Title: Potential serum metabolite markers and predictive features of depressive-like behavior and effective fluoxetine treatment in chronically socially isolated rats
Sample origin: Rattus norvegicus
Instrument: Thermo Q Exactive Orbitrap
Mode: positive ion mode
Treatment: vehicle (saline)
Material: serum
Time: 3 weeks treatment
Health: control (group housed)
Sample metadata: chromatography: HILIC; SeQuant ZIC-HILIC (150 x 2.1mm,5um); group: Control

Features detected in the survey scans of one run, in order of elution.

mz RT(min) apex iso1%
200.1641 5.53 3.6e5 12
180.0652 5.53 3.1e5 -
225.0059 5.53 3.0e5 -
145.0492 5.53 2.7e5 -
242.0321 5.53 2.3e5 -
489.1452 5.53 2.1e5 -
128.0704 5.53 2.1e5 -
173.0918 5.53 2.0e5 -
208.0638 5.53 1.7e5 -
394.1698 5.53 1.6e5 -
484.4349 5.53 1.5e5 -
127.0864 5.53 1.4e5 -
267.0581 5.53 1.2e5 -
258.2058 5.53 1.1e5 -
256.1092 5.53 1.0e5 -
317.9704 5.53 8.8e4 -
503.1279 5.53 8.6e4 -
498.4504 5.53 8.2e4 -
550.3917 5.53 5.7e4 -
293.1119 5.53 4.5e4 -
479.2200 5.53 4.3e4 -
268.9696 5.53 4.3e4 -
186.1121 5.53 3.8e4 -
75.0997 5.53 3.6e4 -
165.0906 5.53 3.5e4 -
139.0864 5.53 3.3e4 -
445.3665 5.53 2.8e4 -
100.0721 5.53 2.7e4 -
159.1238 5.53 2.5e4 -
202.1071 5.53 2.2e4 -
298.3460 5.53 2.1e4 -
100.0789 5.53 2.1e4 -
163.0856 5.59 3.7e5 -
294.1265 5.59 1.9e5 -
254.1106 5.59 8.3e4 -
278.2318 5.59 8.3e4 -
585.2693 5.59 7.1e4 -
202.0528 5.59 6.3e4 -
257.1124 5.59 5.6e4 -
320.0345 5.59 5.3e4 -
184.0366 5.59 5.2e4 -
126.0217 5.59 5.0e4 -
223.9880 5.59 3.5e4 -
177.0656 5.59 3.0e4 -
258.1064 5.59 2.9e4 -
162.0547 5.65 1.0e6 11
146.0595 5.65 6.5e5 -
454.3882 5.65 3.0e5 -
456.4039 5.65 2.1e5 -
250.0374 5.65 7.3e4 -
342.2629 5.65 6.6e4 -
240.1953 5.65 5.8e4 -
263.9930 5.65 5.0e4 -
263.0869 5.65 3.6e4 -
538.2793 5.65 3.4e4 -
119.0602 5.65 3.3e4 -
416.1095 5.65 3.3e4 -
229.0965 5.65 3.0e4 -
123.0804 5.65 2.9e4 -
168.1227 5.65 2.3e4 -
332.1127 5.65 2.1e4 -
224.1278 5.65 2.1e4 -
132.1016 5.70 9.5e5 -
123.0913 5.70 6.6e5 -
111.0915 5.70 4.0e5 -
452.3724 5.70 3.4e5 -
233.1126 5.70 3.2e5 -
127.1227 5.70 2.1e5 -
450.3574 5.70 1.6e5 30
442.3878 5.70 1.3e5 -
152.1067 5.70 9.0e4 -
446.3248 5.70 6.9e4 -
480.2765 5.70 6.5e4 -
280.0479 5.70 5.5e4 -
122.0842 5.70 3.9e4 -
498.3230 5.70 3.8e4 -
369.3515 5.70 2.7e4 -
317.1392 5.70 2.7e4 -
842.4917 5.70 2.4e4 -
210.0756 5.76 8.9e5 12
187.0862 5.76 4.6e5 14
533.3244 5.76 3.5e5 28
137.0456 5.76 3.3e5 -
147.0631 5.76 2.5e5 -
516.2978 5.76 6.5e4 -
498.2870 5.76 6.4e4 -
306.1802 5.76 6.1e4 -
246.2056 5.76 5.4e4 -
294.1404 5.76 5.2e4 -
177.1383 5.76 5.2e4 -
214.1796 5.76 3.3e4 -
135.0914 5.76 3.2e4 -
207.1125 5.76 2.5e4 -
133.0756 5.76 2.4e4 -
191.0771 5.81 1.4e6 7
102.0660 5.81 1.0e6 -
338.1653 5.81 9.5e5 8
88.0391 5.81 7.0e5 4
213.0590 5.81 5.8e5 -
414.3568 5.81 4.8e5 -
310.1286 5.81 2.1e5 -
350.1200 5.81 1.8e5 -
148.0714 5.81 1.5e5 -
412.3412 5.81 1.2e5 -
162.0910 5.81 9.7e4 -
85.0278 5.81 7.9e4 -
292.1178 5.81 5.6e4 -
139.1115 5.81 3.4e4 -
398.3255 5.87 1.6e6 27
127.0499 5.87 2.7e5 -
67.0417 5.87 2.3e5 -
422.3252 5.87 1.9e5 -
208.0965 5.87 1.7e5 -
300.2889 5.87 1.1e5 -
337.1618 5.87 6.9e4 -
445.2871 5.87 6.8e4 -
267.1709 5.87 5.8e4 -
82.0416 5.87 5.8e4 -
196.1329 5.87 3.8e4 -
71.0603 5.87 3.5e4 -
251.1849 5.87 3.3e4 -
102.1275 5.92 9.3e5 -
64.0158 5.92 4.5e5 -
514.2820 5.92 4.4e5 30
396.3097 5.92 4.2e5 26
108.0680 5.92 4.0e5 9
79.0289 5.92 3.5e5 -
370.3667 5.92 2.8e5 29
390.3354 5.92 2.0e5 -
394.2937 5.92 1.6e5 -
350.2318 5.92 7.8e4 -
223.1436 5.92 6.4e4 -
85.0274 5.92 6.2e4 -
79.9897 5.92 5.8e4 -
129.1383 5.92 5.5e4 -
298.3460 5.92 4.8e4 -
106.0524 5.92 4.4e4 -
384.3094 5.92 4.1e4 -
86.0234 5.92 3.3e4 -
133.0632 5.92 3.2e4 -
124.0584 5.92 3.0e4 -
97.0759 5.92 3.0e4 -
147.0914 5.98 1.7e6 -
370.2941 5.98 1.3e6 22
144.9818 5.98 1.3e6 -
84.0572 5.98 8.2e5 -
116.0704 5.98 7.7e5 -
181.0790 5.98 7.6e5 -
531.3084 5.98 5.8e5 28
90.0548 5.98 5.1e5 7
63.2740 5.98 5.0e5 -
505.1924 5.98 4.7e5 -
118.0649 5.98 3.5e5 -
386.3253 5.98 3.4e5 23
122.0962 5.98 2.9e5 -
132.0679 5.98 2.9e5 -
235.0892 5.98 2.9e5 -
164.0524 5.98 2.5e5 -
171.0912 5.98 2.1e5 -
165.0468 5.98 1.4e5 -
180.0703 5.98 1.2e5 -
130.0649 5.98 1.1e5 -
455.2665 5.98 1.1e5 -
807.4270 5.98 1.0e5 -
83.0800 5.98 9.3e4 -
103.0540 5.98 6.3e4 -
124.0998 5.98 5.2e4 -
212.1487 5.98 4.7e4 -
166.1223 5.98 3.4e4 -
326.3769 5.98 3.4e4 -
73.0268 5.98 3.4e4 -
220.0632 5.98 3.2e4 -
61.0282 5.98 3.0e4 -
131.0894 5.98 2.9e4 -
179.1183 5.98 2.4e4 -
219.0970 6.03 1.3e6 8
271.0915 6.03 1.2e6 10
102.0660 6.03 1.2e6 -
190.0495 6.03 1.0e6 12
492.1851 6.03 8.7e5 -
368.2783 6.03 6.9e5 22
342.3356 6.03 6.2e5 22
366.3356 6.03 3.4e5 -
118.1224 6.03 3.2e5 -
130.0496 6.03 2.9e5 -
303.0701 6.03 2.6e5 -
154.1223 6.03 2.1e5 -
146.1172 6.03 1.7e5 -
230.1382 6.03 1.7e5 -
184.0601 6.03 1.6e5 -
185.0705 6.03 1.1e5 -
144.0805 6.03 9.5e4 -
181.1332 6.03 7.8e4 -
202.0709 6.03 5.7e4 -
228.1588 6.03 5.4e4 -
155.0811 6.03 5.2e4 -
230.2111 6.03 5.0e4 -
198.1121 6.03 4.8e4 -
71.0127 6.03 4.3e4 -
141.0656 6.03 3.7e4 -
105.0445 6.03 3.3e4 -
877.5584 6.03 3.2e4 -
199.1800 6.03 2.8e4 -
168.1016 6.03 2.4e4 -
301.1710 6.09 1.5e6 7
276.1434 6.09 9.4e5 17
174.1121 6.09 6.8e5 10
128.1067 6.09 5.0e5 8
258.1328 6.09 2.2e5 -
358.2943 6.09 1.8e5 -
167.1176 6.09 1.1e5 -
73.5372 6.09 8.9e4 -
427.1158 6.09 8.3e4 -
248.1483 6.09 7.9e4 -
283.1608 6.09 4.4e4 -
316.1357 6.14 4.9e5 14
325.0520 6.14 8.7e4 -
300.1676 6.14 6.2e4 -
342.2630 6.20 2.9e5 -
365.1907 6.20 1.2e5 -
202.1433 6.20 5.5e4 -
290.1227 6.20 4.1e4 -
276.1070 6.20 3.2e4 -
176.1277 6.25 6.3e5 -
113.1071 6.25 6.0e5 -
74.0963 6.25 4.9e5 -
150.0911 6.25 4.0e5 -
156.1380 6.25 3.0e5 -
234.0675 6.25 1.8e5 -
185.0594 6.25 1.0e5 -
63.0185 6.25 9.3e4 -
168.0566 6.25 7.0e4 -
236.0646 6.25 5.3e4 -
143.1176 6.25 4.6e4 -
187.0705 6.25 4.0e4 -
203.0253 6.25 3.9e4 -
157.0644 6.25 3.7e4 -
269.0945 6.31 3.9e5 14
174.1485 6.31 1.7e5 -
252.0898 6.31 1.0e5 -
69.0447 6.31 5.7e4 -
328.2474 6.31 5.6e4 -
60.0809 6.31 3.7e4 -
316.2472 6.36 9.4e5 -
116.1067 6.36 6.1e5 -
124.0868 6.36 8.5e4 -
467.3000 6.36 6.2e4 -
740.5189 6.36 5.7e4 -
111.0201 6.36 2.7e4 -
314.2314 6.42 1.0e6 -
160.0964 6.42 2.0e5 -
143.0068 6.42 1.4e5 -
250.1431 6.42 1.2e5 -
254.1115 6.42 7.2e4 -
258.2054 6.42 4.8e4 -
106.0524 6.42 4.7e4 -
220.0811 6.42 4.6e4 -
742.5321 6.42 3.6e4 -
769.5524 6.42 2.7e4 -
533.3239 6.47 9.8e5 28
118.0860 6.47 8.5e5 -
191.0617 6.47 5.8e5 9
480.2761 6.47 5.0e5 -
141.0097 6.47 4.4e5 -
516.2972 6.47 3.2e5 -
125.1070 6.47 1.4e5 -
63.5223 6.47 9.8e4 -
165.0462 6.47 8.2e4 -
182.0364 6.47 7.7e4 -
108.0805 6.47 7.1e4 -
175.0861 6.47 6.1e4 -
371.3703 6.47 6.0e4 -
356.3512 6.47 3.8e4 -
201.9905 6.47 3.6e4 -
452.8870 6.47 3.0e4 -
158.1535 6.52 4.6e5 -
436.1586 6.52 4.3e5 -
74.0598 6.52 3.8e5 -
658.2025 6.52 3.1e5 -
358.1844 6.52 2.8e5 -
312.1100 6.52 2.2e5 -
186.0670 6.52 2.2e5 -
256.1003 6.52 1.7e5 -
97.0758 6.52 1.6e5 -
83.0509 6.52 1.4e5 -
474.2891 6.52 9.3e4 -
328.3197 6.52 7.2e4 -
81.0471 6.52 4.6e4 -
142.1223 6.58 4.9e5 -
218.1380 6.58 2.7e5 -
458.1670 6.58 1.6e5 -
220.0516 6.58 1.3e5 -
240.1053 6.58 1.3e5 -
240.1160 6.58 1.2e5 -
172.1326 6.58 1.1e5 -
210.0865 6.58 8.8e4 -
288.1545 6.58 8.0e4 -
239.9804 6.58 7.1e4 -
133.0632 6.58 6.6e4 -
129.0695 6.58 5.7e4 -
222.0492 6.58 5.3e4 -
77.0377 6.58 4.3e4 -
60.2682 6.58 4.3e4 -
67.0291 6.58 4.0e4 -
144.1381 6.58 4.0e4 -
163.0304 6.63 1.6e6 10
141.0695 6.63 1.5e6 12
288.2158 6.63 1.3e6 17
84.0805 6.63 9.3e5 -
116.0618 6.63 8.9e5 14
117.0696 6.63 7.5e5 9
181.0409 6.63 7.4e5 11
179.0254 6.63 7.2e5 10
128.0617 6.63 7.1e5 14
60.0185 6.63 5.4e5 -
152.0258 6.63 4.6e5 -
170.0722 6.63 4.2e5 17
242.0620 6.63 3.8e5 -
162.0226 6.63 3.6e5 -
182.0959 6.63 3.4e5 -
242.0650 6.63 3.3e5 -
204.0570 6.63 3.2e5 -
149.0149 6.63 3.1e5 -
156.0805 6.63 2.0e5 -
169.0642 6.63 1.9e5 -
60.5178 6.63 1.8e5 -
105.1101 6.63 1.6e5 -
154.0227 6.63 1.4e5 -
194.0727 6.63 1.3e5 -
312.2161 6.63 1.2e5 -
489.7955 6.63 1.2e5 -
140.0259 6.63 1.1e5 -
164.0197 6.63 1.0e5 -
131.0853 6.63 9.8e4 -
381.0284 6.63 9.3e4 -
83.0492 6.63 7.6e4 -
152.0616 6.63 6.9e4 -
172.0963 6.63 6.1e4 -
103.0693 6.63 6.1e4 -
213.9824 6.63 5.6e4 -
187.0304 6.63 4.5e4 -
169.0224 6.63 4.4e4 -
137.0140 6.63 4.3e4 -
172.9560 6.63 3.8e4 -
127.0535 6.63 3.6e4 -
84.0572 6.69 1.4e6 -
240.0653 6.69 1.1e6 -
240.0680 6.69 9.2e5 -
241.0759 6.69 8.4e5 -
116.0704 6.69 7.0e5 -
184.0634 6.69 6.8e5 -
463.1647 6.69 6.1e5 -
200.1640 6.69 5.7e5 11
224.0945 6.69 4.0e5 -
166.0529 6.69 3.5e5 -
246.0671 6.69 3.3e5 -
105.0421 6.69 3.3e5 -
243.0728 6.69 2.8e5 -
213.1226 6.69 2.8e5 -
321.1256 6.69 2.2e5 -
188.1276 6.69 2.1e5 -
240.0368 6.69 1.5e5 -
167.0255 6.69 1.5e5 -
167.0618 6.69 1.3e5 -
430.3155 6.69 1.3e5 -
248.0639 6.69 1.2e5 -
264.0772 6.69 1.2e5 -
435.2042 6.69 1.1e5 -
206.0541 6.69 9.7e4 -
111.0438 6.69 8.5e4 -
489.8150 6.69 8.2e4 -
145.9852 6.69 7.8e4 -
144.0565 6.69 7.2e4 -
106.0648 6.69 6.4e4 -
340.0020 6.69 5.1e4 -
189.0802 6.69 5.1e4 -
109.0757 6.69 4.6e4 -
326.3773 6.69 4.5e4 -
169.0594 6.69 4.2e4 -
141.0275 6.69 4.2e4 -
239.0961 6.69 3.9e4 -
484.0652 6.69 3.7e4 -
150.0577 6.69 3.6e4 -
457.1836 6.74 1.4e6 26
218.1131 6.74 6.9e5 -
216.1590 6.74 6.6e5 -
201.0866 6.74 4.2e5 -
286.2003 6.74 4.0e5 -
158.1172 6.74 3.4e5 -
159.0760 6.74 3.3e5 -
303.0701 6.74 2.1e5 25
83.0686 6.74 1.8e5 -
83.0402 6.74 1.5e5 -
271.0918 6.74 1.1e5 -
542.1408 6.74 1.1e5 -
141.1019 6.74 9.4e4 -
153.0656 6.74 8.1e4 -
165.0098 6.74 4.9e4 -
744.5499 6.74 4.1e4 -
127.0387 6.80 1.8e5 -
